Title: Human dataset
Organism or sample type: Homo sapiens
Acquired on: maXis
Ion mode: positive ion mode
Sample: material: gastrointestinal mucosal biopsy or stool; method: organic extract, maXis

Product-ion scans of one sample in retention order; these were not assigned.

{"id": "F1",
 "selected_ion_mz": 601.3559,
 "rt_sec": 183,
 "peakList": [[133.0869,100],[177.1141,73],[184.0752,52],[144.0784,43],[166.0922,39],[102.0685,37],[124.0823,28],[221.1416,24],[525.2925,23],[155.0994,22],[146.0960,17],[599.6744,16],[233.0685,16],[188.1042,14],[481.2596,14],[196.0933,11],[261.1303,11],[305.1655,11],[207.0566,11],[391.1938,10],[160.0513,10],[526.2968,10]]}

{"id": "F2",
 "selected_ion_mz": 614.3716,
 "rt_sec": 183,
 "peakList": [[133.0875,100],[177.1140,79],[102.0700,58],[144.0782,56],[166.0902,31],[188.1051,26],[221.1407,24],[124.0818,21],[146.0962,20],[155.0995,20],[210.1188,18],[133.1101,16],[134.0918,15],[349.1829,14],[525.2925,14],[184.0718,13],[523.2737,13],[199.1274,12],[435.2163,12],[110.0704,12],[186.0861,12],[265.1703,11]]}

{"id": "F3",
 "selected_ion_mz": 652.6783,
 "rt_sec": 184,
 "peakList": [[133.0765,100],[177.0998,57],[124.0720,38],[102.0603,34],[144.0662,25],[155.0873,18],[146.0839,16],[221.1239,16],[188.0888,14],[166.0792,13],[168.0958,11],[131.0595,10],[134.0820,9],[199.1128,8],[265.1452,7],[117.0820,6],[175.0859,6],[196.0723,6],[157.0738,6],[349.1552,5],[210.1013,5],[159.0921,5]]}

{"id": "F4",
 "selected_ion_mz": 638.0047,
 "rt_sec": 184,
 "peakList": [[133.0764,100],[124.0717,49],[177.0997,34],[102.0607,27],[221.1221,24],[144.0673,22],[146.0833,20],[155.0879,14],[166.0782,13],[184.0599,12],[137.0481,9],[131.0617,8],[174.0572,7],[265.1450,7],[168.0936,7],[178.1028,6],[188.0910,6],[129.0949,6],[613.2929,6],[199.1105,6],[113.0504,5],[435.1859,5]]}

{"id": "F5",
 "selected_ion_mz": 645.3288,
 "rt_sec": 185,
 "peakList": [[133.0779,100],[177.1005,69],[146.0822,54],[102.0592,43],[144.0689,40],[643.3005,37],[166.0772,35],[124.0735,35],[188.0907,28],[168.0948,27],[184.0610,27],[625.7258,22],[391.1642,21],[389.0821,19],[134.0766,19],[167.0760,18],[309.1686,17],[161.0651,17],[349.1560,17],[496.9652,17],[482.2234,17],[569.2673,17]]}

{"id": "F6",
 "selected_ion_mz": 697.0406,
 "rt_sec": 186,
 "peakList": [[133.0779,100],[177.1014,77],[102.0602,64],[124.0727,53],[146.0841,38],[155.0907,33],[221.1242,23],[144.0690,21],[188.0898,17],[178.1045,15],[134.0802,15],[174.0572,13],[265.1428,12],[111.0677,12],[175.0872,12],[203.1196,11],[168.0968,11],[166.0769,10],[113.0542,10],[233.0784,10],[232.1138,10],[219.1076,9]]}

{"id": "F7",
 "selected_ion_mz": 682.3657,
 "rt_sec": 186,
 "peakList": [[133.0773,100],[177.1020,73],[102.0589,30],[385.1542,26],[124.0717,25],[621.9863,25],[146.0855,24],[134.0804,24],[155.0896,21],[144.0676,20],[188.0940,19],[159.0871,17],[223.1258,16],[221.1225,15],[131.0595,15],[184.0562,14],[178.1047,14],[306.1309,14],[570.2873,14],[164.0737,14],[423.1826,14],[255.1033,14]]}

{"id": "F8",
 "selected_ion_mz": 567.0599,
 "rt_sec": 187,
 "peakList": [[133.0803,100],[102.0632,68],[177.1040,60],[124.0756,35],[146.0873,29],[221.1277,20],[144.0712,18],[155.0930,18],[166.0823,15],[111.0685,10],[131.0631,9],[168.0992,8],[174.0639,8],[188.0944,8],[277.0811,6],[184.0646,6],[196.0770,6],[349.1685,5],[157.0789,5],[152.0556,5],[159.0944,5],[115.0717,5]]}

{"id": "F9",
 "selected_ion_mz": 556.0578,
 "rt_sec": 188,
 "peakList": [[133.0803,100],[177.1046,73],[102.0628,71],[124.0749,50],[144.0705,41],[146.0873,28],[221.1294,26],[155.0904,20],[219.1126,19],[166.0827,17],[168.0978,16],[117.0853,14],[233.0587,13],[131.0634,13],[147.0268,12],[393.1895,11],[189.0324,11],[218.0895,11],[179.0362,10],[190.1096,10],[138.0260,10],[115.0707,10]]}

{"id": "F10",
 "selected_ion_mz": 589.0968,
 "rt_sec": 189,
 "peakList": [[133.0844,100],[102.0662,65],[177.1095,62],[124.0787,43],[166.0874,25],[146.0918,25],[155.0961,22],[144.0756,20],[175.0949,13],[131.0690,12],[117.0902,12],[168.1042,11],[178.1132,9],[199.1207,9],[525.2808,8],[210.1130,8],[174.0752,8],[188.0972,8],[111.0708,7],[137.0644,7],[152.0584,6],[159.1016,6]]}

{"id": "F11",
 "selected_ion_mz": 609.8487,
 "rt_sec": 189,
 "peakList": [[133.0844,100],[102.0663,54],[177.1102,48],[124.0796,29],[144.0749,19],[146.0921,17],[166.0881,13],[155.0974,12],[188.1003,8],[221.1355,8],[210.1144,7],[131.0691,7],[178.1133,6],[393.1995,5],[175.0944,5],[138.0317,5],[481.2537,5],[174.0719,5],[134.0890,4],[184.0696,4],[117.0894,4],[219.1203,4]]}

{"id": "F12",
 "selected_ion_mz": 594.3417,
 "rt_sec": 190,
 "peakList": [[133.0844,100],[177.1089,79],[144.0755,48],[102.0663,43],[146.0924,30],[124.0787,28],[184.0691,26],[166.0904,22],[437.2257,17],[168.1057,16],[174.0702,15],[569.3078,15],[155.0983,15],[375.1951,15],[182.0520,14],[221.1388,14],[375.2216,14],[188.1000,14],[120.0750,14],[117.0931,13],[163.0719,13],[315.1544,12]]}

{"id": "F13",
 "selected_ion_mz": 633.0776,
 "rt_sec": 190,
 "peakList": [[133.0751,100],[177.0971,55],[124.0707,41],[102.0593,40],[146.0817,18],[144.0644,14],[155.0854,14],[221.1205,12],[166.0780,8],[134.0772,8],[188.0873,6],[131.0590,5],[117.0821,5],[168.0925,4],[196.0692,4],[210.0975,4],[265.1419,4],[175.0802,4],[232.1111,4],[393.1751,4],[174.0594,3],[137.0525,3]]}

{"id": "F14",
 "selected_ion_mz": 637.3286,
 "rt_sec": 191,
 "peakList": [[133.0749,100],[177.0972,66],[102.0594,40],[124.0701,36],[144.0653,33],[146.0832,21],[166.0758,19],[155.0849,15],[221.1196,13],[437.2000,12],[210.0970,10],[188.0864,10],[137.0509,10],[569.2635,9],[190.1041,8],[175.0816,8],[113.0508,7],[271.1069,6],[254.1169,6],[134.0772,6],[438.2012,6],[131.0586,6]]}

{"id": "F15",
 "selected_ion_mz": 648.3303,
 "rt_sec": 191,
 "peakList": [[133.0750,100],[177.0974,65],[102.0592,52],[124.0712,47],[144.0644,41],[166.0762,33],[146.0806,27],[155.0844,22],[221.1176,20],[168.0929,15],[188.0873,12],[481.2174,11],[437.1996,9],[178.1018,9],[131.0540,8],[190.1046,7],[117.0817,7],[122.0537,7],[210.0995,7],[393.1720,6],[134.0767,6],[525.2385,6]]}

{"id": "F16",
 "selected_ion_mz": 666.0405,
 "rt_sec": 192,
 "peakList": [[133.0642,100],[177.0829,52],[102.0508,43],[124.0602,35],[146.0693,26],[155.0736,18],[144.0532,13],[221.1026,9],[166.0626,8],[188.0716,7],[134.0671,6],[175.0672,6],[131.0484,6],[113.0409,5],[117.0719,5],[168.0795,5],[265.1212,5],[199.0921,4],[111.0556,4],[232.0912,3],[178.0856,3],[196.0527,3]]}

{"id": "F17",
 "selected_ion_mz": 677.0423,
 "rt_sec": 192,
 "peakList": [[133.0643,100],[177.0830,60],[102.0506,51],[124.0602,40],[146.0697,28],[155.0733,24],[144.0533,15],[221.1015,13],[166.0634,9],[168.0786,8],[175.0672,8],[131.0477,6],[188.0726,6],[113.0419,6],[117.0716,5],[178.0869,5],[134.0670,5],[199.0919,5],[111.0545,5],[159.0755,4],[115.0570,4],[265.1205,4]]}

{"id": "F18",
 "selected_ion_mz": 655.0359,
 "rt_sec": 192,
 "peakList": [[133.0642,100],[177.0836,57],[124.0596,46],[102.0509,42],[146.0698,33],[155.0735,21],[131.0472,19],[221.0995,14],[144.0533,11],[134.0688,11],[168.0808,8],[137.0397,8],[233.0263,8],[117.0731,7],[188.0701,7],[174.0434,7],[152.0321,7],[166.0632,7],[178.0885,7],[277.0483,6],[247.0118,6],[160.0183,6]]}

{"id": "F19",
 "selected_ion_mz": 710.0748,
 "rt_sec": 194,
 "peakList": [[133.0672,100],[124.0631,56],[177.0869,55],[102.0528,51],[146.0730,34],[155.0771,28],[221.1076,9],[144.0557,9],[117.0742,8],[175.0700,8],[131.0506,8],[168.0819,8],[134.0701,6],[166.0657,6],[159.0793,6],[178.0913,6],[188.0757,5],[265.1268,5],[190.0932,4],[113.0447,3],[115.0583,3],[199.0971,3]]}

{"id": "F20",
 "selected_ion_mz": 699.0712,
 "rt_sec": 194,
 "peakList": [[133.0670,100],[177.0871,58],[124.0629,51],[102.0532,43],[155.0769,26],[146.0735,23],[117.0738,15],[144.0576,14],[199.0976,11],[221.1067,8],[134.0699,8],[175.0706,8],[113.0444,8],[168.0821,6],[190.0904,6],[131.0533,6],[115.0578,6],[166.0657,6],[137.0444,5],[219.0917,5],[152.0358,4],[111.0597,4]]}

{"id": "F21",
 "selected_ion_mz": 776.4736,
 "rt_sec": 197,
 "peakList": [[133.1302,100],[177.1707,61],[102.1010,44],[124.1216,44],[146.1419,41],[155.1509,24],[168.1623,11],[221.2117,10],[113.0963,8],[175.1536,7],[117.1296,7],[134.1337,7],[131.1139,7],[144.1245,6],[199.1907,6],[166.1443,5],[265.2518,5],[190.1843,4],[178.1746,4],[188.1647,4],[115.1130,4],[111.1097,3]]}

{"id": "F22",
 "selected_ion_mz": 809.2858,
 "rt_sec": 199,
 "peakList": [[133.0941,100],[177.1230,55],[102.0733,49],[124.0882,44],[146.1024,31],[155.1084,24],[221.1519,15],[168.1165,12],[175.1071,11],[199.1372,9],[131.0775,8],[113.0656,8],[117.0979,7],[166.0993,7],[178.1270,6],[144.0856,6],[134.0979,6],[188.1156,6],[219.1379,5],[265.1807,4],[161.1280,4],[190.1312,4]]}

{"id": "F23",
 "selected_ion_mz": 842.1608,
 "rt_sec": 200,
 "peakList": [[133.0711,100],[177.0920,57],[102.0565,48],[124.0666,46],[146.0773,30],[155.0810,18],[221.1130,16],[168.0873,14],[144.0606,12],[175.0758,11],[117.0778,10],[134.0740,9],[131.0549,8],[166.0708,8],[199.1012,8],[219.0968,6],[178.0956,5],[188.0806,5],[113.0485,5],[265.1349,5],[190.0975,4],[157.0684,4]]}

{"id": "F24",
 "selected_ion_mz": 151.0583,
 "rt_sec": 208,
 "peakList": [[105.0577,100],[91.0444,76],[103.0431,43],[133.0511,30],[106.0612,22],[107.0733,17],[92.0496,13],[108.0757,8],[89.9998,5],[62.8912,5],[53.9393,4],[134.0523,4],[89.0557,4],[104.0449,4],[90.8939,4],[114.9918,3],[151.0569,3],[102.0322,3],[75.0724,3],[55.8998,3],[107.9149,3]]}

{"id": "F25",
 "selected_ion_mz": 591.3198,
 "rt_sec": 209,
 "peakList": [[133.0776,100],[124.0726,58],[102.0617,52],[177.1008,50],[146.0836,43],[184.0620,23],[155.0903,15],[137.0542,15],[168.0963,14],[221.1259,14],[233.0557,13],[284.1204,13],[111.0671,13],[175.0838,12],[251.0662,12],[144.0692,12],[160.0337,11],[117.0819,11],[166.0802,11],[134.0820,10],[196.0703,10],[218.0830,10]]}

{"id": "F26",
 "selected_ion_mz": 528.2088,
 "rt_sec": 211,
 "peakList": [[145.0535,100],[199.0604,63],[99.0491,25],[274.0896,21],[133.0795,21],[253.1117,18],[256.0783,18],[181.0529,17],[130.0440,15],[177.1048,11],[153.0584,10],[222.0823,9],[146.0856,9],[211.0586,8],[263.1316,8],[257.0883,8],[182.0564,7],[399.1715,7],[102.0598,7],[174.0627,6],[204.0609,6],[127.0459,6]]}

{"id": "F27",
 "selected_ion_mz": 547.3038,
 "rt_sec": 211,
 "peakList": [[133.0798,100],[144.0669,56],[177.1014,34],[189.0308,29],[102.0631,27],[174.0644,22],[137.0585,21],[188.0970,18],[124.0730,17],[146.0856,17],[145.0047,17],[190.1108,17],[493.9828,17],[131.0592,17],[349.1701,15],[221.1258,14],[219.1104,14],[133.0614,14],[373.9373,14],[181.0726,14],[160.0733,14],[203.0626,13]]}

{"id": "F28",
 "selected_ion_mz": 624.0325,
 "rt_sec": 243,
 "peakList": [[622.0284,100],[540.0051,14],[477.9896,6],[558.0151,5],[393.9690,4],[475.9925,4],[455.9866,3],[624.0326,3],[541.0103,2],[413.9766,2],[415.9725,2]]}

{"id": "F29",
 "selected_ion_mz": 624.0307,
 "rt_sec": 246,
 "peakList": [[622.0284,100],[540.0052,13],[477.9890,5],[558.0165,4],[475.9921,3],[393.9710,3],[415.9726,3],[413.9760,3],[624.0321,3],[455.9874,2],[351.9604,2],[541.0064,2]]}

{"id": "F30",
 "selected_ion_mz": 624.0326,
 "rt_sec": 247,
 "peakList": [[622.0286,100],[540.0052,14],[477.9884,6],[558.0156,4],[475.9943,4],[455.9865,3],[393.9702,3],[413.9760,3],[624.0309,3],[415.9691,2]]}

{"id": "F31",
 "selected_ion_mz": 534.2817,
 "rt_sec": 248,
 "peakList": [[184.0735,100],[518.3209,37],[395.2408,19],[104.1072,12],[133.0857,12],[125.0003,10],[525.2794,9],[311.1359,7],[179.1133,7],[396.2401,7],[131.0818,7],[138.0368,7],[107.0821,6],[341.9716,6],[410.7680,6],[142.0331,6],[198.0825,6],[321.2193,6],[196.0811,6],[155.0886,6],[420.8686,6],[199.1532,6]]}

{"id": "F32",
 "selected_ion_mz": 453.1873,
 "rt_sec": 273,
 "peakList": [[453.1877,100],[184.0720,14],[114.0943,9],[159.0320,8],[158.0834,8],[228.9845,8],[134.0667,7],[135.0799,7],[133.0616,7],[233.0690,7],[298.8514,7],[215.1150,7],[319.1088,7],[95.0943,7],[199.0342,7],[251.0932,7],[269.1132,7],[156.9757,6],[212.9398,6],[320.1202,6],[135.1215,6],[265.0817,6]]}

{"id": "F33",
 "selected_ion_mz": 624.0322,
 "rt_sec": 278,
 "peakList": [[622.0289,100],[540.0057,13],[558.0143,6],[477.9890,6],[475.9920,5],[455.9859,4],[393.9707,4],[413.9747,4],[331.9533,3],[541.0076,3],[624.0322,2],[415.9722,2]]}

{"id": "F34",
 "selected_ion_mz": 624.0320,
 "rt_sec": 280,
 "peakList": [[622.0287,100],[540.0052,11],[477.9887,5],[558.0154,4],[393.9680,4],[624.0325,3],[475.9930,3],[455.9876,3],[331.9532,3],[413.9768,2],[415.9713,2]]}

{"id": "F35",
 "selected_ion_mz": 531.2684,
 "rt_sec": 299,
 "peakList": [[119.0845,100],[133.0628,26],[120.0874,26],[118.0858,21],[107.0850,13],[135.0807,11],[263.1238,8],[129.0564,7],[184.0753,5],[281.1463,5],[134.0647,5],[173.0928,5],[111.0421,4],[117.0670,4],[147.0591,4],[220.0682,4],[217.1205,3],[123.0768,3],[224.0610,3],[281.1267,3],[365.0889,3],[236.0044,3]]}

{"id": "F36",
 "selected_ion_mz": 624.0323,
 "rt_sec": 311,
 "peakList": [[622.0284,100],[540.0048,13],[558.0158,5],[477.9885,5],[393.9692,4],[455.9861,3],[415.9692,3],[475.9935,3],[331.9531,3],[624.0334,3],[541.0068,2],[413.9760,2]]}

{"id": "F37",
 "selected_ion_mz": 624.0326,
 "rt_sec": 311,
 "peakList": [[622.0287,100],[540.0048,13],[477.9885,7],[558.0153,5],[393.9699,4],[475.9954,4],[455.9869,3],[624.0311,3],[413.9768,3],[415.9716,2],[541.0081,2]]}

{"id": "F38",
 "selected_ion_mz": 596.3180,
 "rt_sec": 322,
 "peakList": [[184.0733,100],[337.2714,22],[98.9848,21],[222.0891,19],[268.0956,19],[229.1196,16],[283.0180,16],[104.1087,15],[338.2875,12],[313.2632,12],[189.0745,12],[185.0860,11],[481.3064,11],[124.9980,10],[282.1113,10],[110.1001,10],[383.2037,10],[504.3506,10],[149.0808,10],[420.2248,10],[288.0544,10],[407.2788,9]]}

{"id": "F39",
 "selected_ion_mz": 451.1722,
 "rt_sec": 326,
 "peakList": [[451.1731,100],[311.2644,20],[282.2835,15],[184.0718,14],[199.1717,11],[171.0603,11],[312.8916,10],[234.9878,10],[259.0869,10],[290.1804,9],[229.0445,9],[185.0757,9],[313.1971,9],[140.0658,8],[179.1001,8],[299.1058,8],[216.0607,8],[283.0932,8],[263.1629,8],[137.0531,8],[242.1194,8],[129.0589,8]]}

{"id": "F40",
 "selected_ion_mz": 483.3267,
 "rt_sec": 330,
 "peakList": [[184.0736,100],[104.1064,18],[125.0008,11],[339.2816,10],[185.0781,8],[299.2619,6],[483.3202,6],[95.0865,5],[465.3230,4],[308.2886,4],[475.2221,4],[166.0653,4],[213.0911,4],[258.1052,4],[141.0705,3],[311.2537,3],[337.2099,3],[139.0664,3],[464.3090,3],[295.2065,3],[309.2936,3],[369.1710,3]]}

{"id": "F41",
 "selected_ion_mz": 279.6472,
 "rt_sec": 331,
 "peakList": [[184.0742,100],[166.0646,48],[136.9303,42],[240.0985,37],[180.9545,37],[252.2692,35],[125.0000,33],[118.9197,33],[264.2683,33],[162.9483,31],[181.0271,29],[110.9761,28],[154.9429,27],[97.9678,27],[112.9896,26],[170.9155,26],[191.0152,24],[163.0157,24],[104.1071,22],[143.0014,22],[176.9228,22],[205.9401,21]]}

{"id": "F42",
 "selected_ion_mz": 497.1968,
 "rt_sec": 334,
 "peakList": [[184.0735,100],[361.2738,39],[104.1091,22],[121.0991,15],[252.2663,13],[129.0540,13],[313.2724,13],[314.2726,12],[185.0771,12],[186.0751,11],[175.1505,11],[263.1629,10],[251.9980,10],[147.1174,10],[308.9486,10],[217.0347,10],[313.3418,10],[343.1932,9],[495.3326,9],[143.0895,9],[494.3199,9],[175.1110,9]]}

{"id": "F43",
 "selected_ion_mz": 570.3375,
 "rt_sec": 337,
 "peakList": [[184.0734,100],[104.1070,11],[312.1201,10],[299.1116,9],[124.9991,7],[256.0942,7],[185.0760,6],[222.0896,4],[412.2070,3],[473.1938,3],[354.1663,3],[166.0648,2],[238.0852,2],[383.2038,2],[282.1097,2]]}

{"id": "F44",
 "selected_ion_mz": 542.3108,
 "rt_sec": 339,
 "peakList": [[483.2385,100],[184.0709,60],[104.1054,28],[146.9798,24],[542.3118,19],[484.2411,18],[337.2683,15],[338.2670,6],[455.1769,5],[502.3213,5],[124.9981,5],[473.1874,4],[485.2462,4],[185.0759,3],[263.2292,3],[337.1953,3],[319.1920,3],[105.1078,2],[240.0981,2],[143.0821,2],[483.3678,2],[338.2089,2]]}

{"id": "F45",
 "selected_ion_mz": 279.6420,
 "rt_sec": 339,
 "peakList": [[184.0700,100],[162.9440,56],[104.1050,52],[112.9886,46],[136.9305,42],[118.9187,31],[124.9961,30],[180.9530,27],[166.0596,24],[149.0205,24],[130.9986,22],[163.9532,22],[210.9641,19],[192.9540,18],[154.9432,14],[226.0114,13],[121.0170,11],[240.0938,10],[163.0132,10],[98.9825,9],[140.9196,9],[216.9755,9]]}

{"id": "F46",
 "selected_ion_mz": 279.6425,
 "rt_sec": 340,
 "peakList": [[184.0703,100],[136.9289,49],[162.9444,48],[104.1044,42],[180.9537,32],[124.9982,28],[118.9189,27],[198.9666,20],[112.9904,20],[210.9649,16],[192.9546,15],[135.9185,14],[154.9386,14],[228.9767,13],[240.0956,12],[130.9986,11],[166.0597,11],[163.0153,11],[172.9462,9],[199.9759,9],[181.9602,8],[188.9228,8]]}

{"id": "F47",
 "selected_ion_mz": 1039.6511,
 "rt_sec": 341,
 "peakList": [[520.3295,100],[184.0703,31],[521.3339,29],[104.1049,18],[542.3122,9],[1039.6477,9],[502.3199,6],[483.2424,6],[522.3390,5],[543.3131,3],[258.1064,3],[534.3447,2],[503.3207,2]]}

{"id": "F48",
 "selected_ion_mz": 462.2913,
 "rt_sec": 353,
 "peakList": [[290.2815,100],[308.2905,51],[388.2563,18],[291.2838,17],[155.0088,15],[462.2909,15],[444.2842,10],[309.2936,8],[445.2835,8],[95.0825,7],[161.1299,7],[135.1147,6],[109.0986,5],[310.3002,5],[112.1105,5],[121.1013,5],[177.1638,5],[319.1949,5],[149.1289,4],[194.1876,4],[166.1556,4],[147.1144,4]]}

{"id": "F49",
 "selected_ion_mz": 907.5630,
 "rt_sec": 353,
 "peakList": [[313.2694,100],[454.2862,62],[436.2762,26],[455.2861,21],[314.2726,17],[496.3347,15],[184.0706,15],[497.3358,14],[393.2331,13],[394.2383,11],[456.2906,9],[518.3132,9],[282.2773,8],[459.2368,8],[104.1053,7],[519.3048,6],[315.2881,6],[284.0098,6],[437.2743,5],[518.3876,4],[436.3231,4],[434.9620,4]]}

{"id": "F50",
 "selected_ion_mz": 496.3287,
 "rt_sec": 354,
 "peakList": [[184.0704,100],[104.1047,41],[496.3262,27],[124.9965,20],[185.0710,15],[313.2640,13],[478.3135,12],[258.1024,7],[166.0577,7],[479.3160,3],[105.1072,3],[314.2669,2],[186.0721,2]]}

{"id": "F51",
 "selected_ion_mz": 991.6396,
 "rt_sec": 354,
 "peakList": [[496.3258,100],[497.3274,33],[184.0683,29],[991.6393,16],[104.1042,13],[478.3136,7],[498.3294,5]]}

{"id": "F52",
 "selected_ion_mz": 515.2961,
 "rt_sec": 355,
 "peakList": [[459.2332,100],[104.1037,43],[313.2628,32],[146.9772,19],[478.3110,12],[460.2357,9],[184.0671,6],[162.9419,6],[485.7600,5],[515.2968,4],[449.1813,4],[314.2661,3],[479.3157,3],[478.2428,3],[180.9518,3],[240.0933,2],[334.9500,2],[359.1661,2],[239.2278,2],[419.2408,2]]}

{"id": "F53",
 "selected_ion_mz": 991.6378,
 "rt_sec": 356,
 "peakList": [[496.3241,100],[184.0678,26],[497.3262,24],[104.1041,15],[991.6348,11],[478.3130,6],[498.3277,3]]}

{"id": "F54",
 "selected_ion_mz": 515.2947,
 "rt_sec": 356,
 "peakList": [[459.2321,100],[104.1034,43],[313.2621,27],[146.9767,20],[460.2348,12],[478.3106,11],[184.0685,8],[449.1782,5],[162.9409,4],[479.3155,4],[314.2643,4],[240.0921,3],[475.1987,3],[485.7588,3],[515.2931,3],[415.2049,3],[212.0445,3],[478.2426,3],[334.9462,2],[192.9513,2],[316.9355,2],[254.9857,2]]}

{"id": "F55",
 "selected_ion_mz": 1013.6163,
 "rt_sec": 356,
 "peakList": [[518.3025,100],[104.1037,38],[459.2320,35],[519.3053,27],[1013.6158,11],[460.2352,10],[496.3214,10],[520.3099,5],[184.0671,5],[510.3387,4],[497.3224,3],[515.2945,3],[515.7961,3],[762.9482,2],[105.1075,2],[763.4552,2]]}

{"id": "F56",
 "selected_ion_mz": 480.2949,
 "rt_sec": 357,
 "peakList": [[339.2798,100],[340.2824,21],[310.3014,20],[135.1135,6],[308.2845,6],[265.2459,5],[311.3045,4],[337.2629,4],[121.0984,4],[149.1283,3],[109.0985,3],[341.2857,3],[247.2337,3],[95.0835,2]]}

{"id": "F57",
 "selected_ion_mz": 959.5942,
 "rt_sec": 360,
 "peakList": [[339.2851,100],[340.2882,25],[480.3015,16],[341.2896,4],[481.3042,3]]}

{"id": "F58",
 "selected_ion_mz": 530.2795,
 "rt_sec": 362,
 "peakList": [[389.2619,100],[157.0470,57],[103.0374,40],[203.1760,35],[119.0837,29],[390.2644,26],[133.0988,23],[330.2721,22],[131.0834,17],[105.0681,16],[157.0985,15],[225.1079,14],[107.0838,13],[269.2214,13],[171.1140,12],[147.1147,10],[95.0834,9],[161.1292,9],[121.1000,9],[145.0987,8],[117.0675,8],[185.1295,8]]}

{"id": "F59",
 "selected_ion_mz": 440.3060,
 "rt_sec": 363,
 "peakList": [[266.2809,100],[284.2891,38],[267.2809,36],[98.9830,35],[299.2914,32],[184.0691,26],[155.0088,22],[173.0184,17],[142.0259,15],[364.2515,14],[397.2592,14],[268.2805,12],[339.2194,11],[285.3011,11],[440.3118,10],[163.0130,9],[241.2066,9],[313.1040,9],[271.9724,9],[124.0117,9],[201.0464,9],[410.3300,9]]}

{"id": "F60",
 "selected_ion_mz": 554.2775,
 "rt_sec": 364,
 "peakList": [[413.2606,100],[414.2642,25],[184.0707,12],[133.0986,10],[117.0679,9],[131.0829,9],[107.0823,9],[147.1127,9],[145.0980,8],[143.0834,8],[95.0825,8],[354.2731,7],[415.2678,7],[157.0448,7],[103.0372,6],[93.0674,6],[159.1124,6],[130.0728,6],[173.1305,6],[141.0647,6],[411.2391,6],[355.2735,5]]}

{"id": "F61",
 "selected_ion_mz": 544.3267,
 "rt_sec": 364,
 "peakList": [[184.0695,100],[339.2811,20],[146.9788,18],[485.2525,10],[459.2386,8],[104.1052,7],[124.9977,6],[149.1271,5],[340.2888,5],[486.2569,4],[163.0118,4],[544.3254,4],[240.0997,4],[147.9805,3],[194.9992,3],[475.2041,3],[460.2533,3],[293.1989,3],[263.1904,2],[361.2591,2],[394.2086,2],[478.3179,2]]}

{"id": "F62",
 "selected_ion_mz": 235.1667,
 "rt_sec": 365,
 "peakList": [[179.1047,100],[235.1665,93],[180.1075,15],[163.0749,11],[191.1036,9],[219.1359,8],[107.0489,7],[123.0421,6],[119.0871,4],[45.9723,3],[180.1412,3],[61.9412,3],[205.1238,3],[95.0496,2],[105.0729,2],[135.0439,2],[160.9385,2],[107.1241,2],[164.0827,2],[198.2363,2],[220.1374,2],[116.1425,2]]}

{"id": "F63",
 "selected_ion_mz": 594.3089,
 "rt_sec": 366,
 "peakList": [[184.0708,100],[146.9799,19],[535.2368,14],[411.2448,10],[489.2351,6],[185.0779,5],[124.9949,5],[313.2010,5],[389.2615,5],[103.0329,4],[594.3095,4],[147.0137,4],[433.1904,4],[140.0816,4],[490.2426,3],[405.2108,3],[281.6937,3],[352.1060,3],[507.2433,3],[173.8120,3],[148.1147,3],[181.2270,3]]}
